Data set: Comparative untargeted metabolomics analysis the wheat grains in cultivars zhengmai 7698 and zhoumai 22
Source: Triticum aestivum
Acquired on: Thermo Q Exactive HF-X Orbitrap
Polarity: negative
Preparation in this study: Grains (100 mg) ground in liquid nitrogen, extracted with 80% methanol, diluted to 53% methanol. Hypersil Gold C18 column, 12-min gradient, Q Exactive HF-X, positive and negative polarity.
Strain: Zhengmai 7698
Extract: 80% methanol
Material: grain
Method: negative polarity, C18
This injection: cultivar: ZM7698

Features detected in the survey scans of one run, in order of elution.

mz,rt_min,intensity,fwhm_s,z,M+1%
180.930,1.25,1.6e6,2,-,-
608.724,1.25,1.4e6,3,-,-
450.919,1.25,1.1e6,2,-,-
455.102,1.25,1.1e6,2,-,-
341.085,1.25,1.1e6,3,-,-
301.056,1.26,7.8e6,2,-,-
463.045,1.26,6.0e6,2,-,-
247.037,1.26,3.7e6,3,-,-
438.803,1.26,3.5e6,2,-,-
342.726,1.26,3.4e6,1,-,-
524.851,1.26,1.7e6,2,-,-
330.700,1.27,8.3e6,2,-,-
354.841,1.27,6.7e6,3,-,-
352.844,1.27,6.1e6,3,-,-
428.774,1.27,5.7e6,3,-,-
189.004,1.27,4.9e6,3,-,-
430.771,1.27,3.6e6,3,-,-
502.707,1.27,3.5e6,3,-,-
426.777,1.27,3.3e6,2,-,-
504.704,1.27,3.2e6,2,-,-
406.629,1.27,3.1e6,2,-,-
534.980,1.27,2.7e6,3,-,-
356.839,1.27,2.6e6,3,-,-
536.978,1.27,1.9e6,2,-,-
191.001,1.27,1.8e6,3,-,-
285.082,1.27,1.6e6,2,-,-
209.081,1.27,1.3e6,4,-,-
432.654,1.27,1.1e6,2,-,-
600.881,1.28,7.5e6,2,-,-
258.764,1.28,7.3e6,3,-,-
167.022,1.28,6.9e6,3,-,-
112.895,1.28,5.9e6,4,-,-
528.946,1.28,5.8e6,3,-,-
278.911,1.28,5.3e6,3,-,-
256.767,1.28,5.3e6,2,-,-
336.692,1.28,4.9e6,2,-,-
598.884,1.28,4.7e6,2,-,-
602.879,1.28,4.5e6,2,-,-
260.762,1.28,4.1e6,3,-,-
674.814,1.28,4.0e6,2,-,-
317.851,1.28,3.5e6,3,-,-
184.831,1.28,3.4e6,3,-,-
182.834,1.28,3.2e6,3,-,-
320.765,1.28,3.1e6,3,-,-
676.811,1.28,3.1e6,2,-,-
621.028,1.28,3.0e6,2,-,-
245.916,1.28,2.9e6,3,-,-
316.723,1.28,2.9e6,2,-,-
394.697,1.28,2.7e6,2,-,-
266.979,1.28,2.7e6,3,-,-
319.849,1.28,2.6e6,3,-,-
623.026,1.28,2.3e6,3,-,-
318.720,1.28,2.3e6,2,-,-
318.767,1.28,2.2e6,3,-,-
393.781,1.28,2.1e6,3,-,-
391.784,1.28,2.1e6,2,-,-
406.992,1.28,2.0e6,4,-,-
392.700,1.28,2.0e6,3,-,-
169.019,1.28,2.0e6,3,-,-
586.035,1.28,1.9e6,3,-,-
869.066,1.28,1.7e6,2,-,-
662.882,1.28,1.6e6,2,-,-
694.961,1.28,1.6e6,2,-,-
194.067,1.28,1.6e6,4,-,-
467.714,1.28,1.5e6,2,-,-
770.892,1.28,1.5e6,2,-,-
490.775,1.28,1.3e6,2,-,-
660.885,1.28,1.3e6,2,-,-
246.832,1.28,1.2e6,2,-,-
395.779,1.28,1.1e6,2,-,-
510.974,1.28,1.1e6,2,-,-
186.828,1.28,1.1e6,3,-,-
416.842,1.28,1.1e6,2,-,-
205.962,1.29,7.1e6,3,-,-
455.012,1.29,6.1e6,3,-,-
243.919,1.29,6.1e6,3,-,-
172.899,1.29,4.4e6,4,-,-
586.952,1.29,4.0e6,3,-,-
136.891,1.29,3.5e6,2,-,-
169.985,1.29,2.8e6,4,-,-
207.960,1.29,2.7e6,3,-,-
287.981,1.29,2.7e6,3,-,-
207.836,1.29,2.7e6,3,-,-
588.949,1.29,2.6e6,3,-,-
245.034,1.29,2.6e6,4,-,-
155.865,1.29,1.8e6,2,-,-
227.945,1.29,1.6e6,3,-,-
302.040,1.29,1.5e6,2,-,-
793.135,1.29,1.3e6,2,-,-
244.835,1.29,1.3e6,3,-,-
305.919,1.29,1.2e6,2,-,-
429.021,1.29,1.2e6,3,-,-
379.852,1.29,1.2e6,2,-,-
208.934,1.29,1.1e6,3,-,-
261.038,1.30,8.2e6,4,-,-
513.019,1.30,7.1e6,4,1,15
193.815,1.30,7.1e6,3,-,-
124.006,1.30,5.5e6,4,-,-
231.027,1.30,4.9e6,5,-,-
220.032,1.30,4.5e6,3,-,-
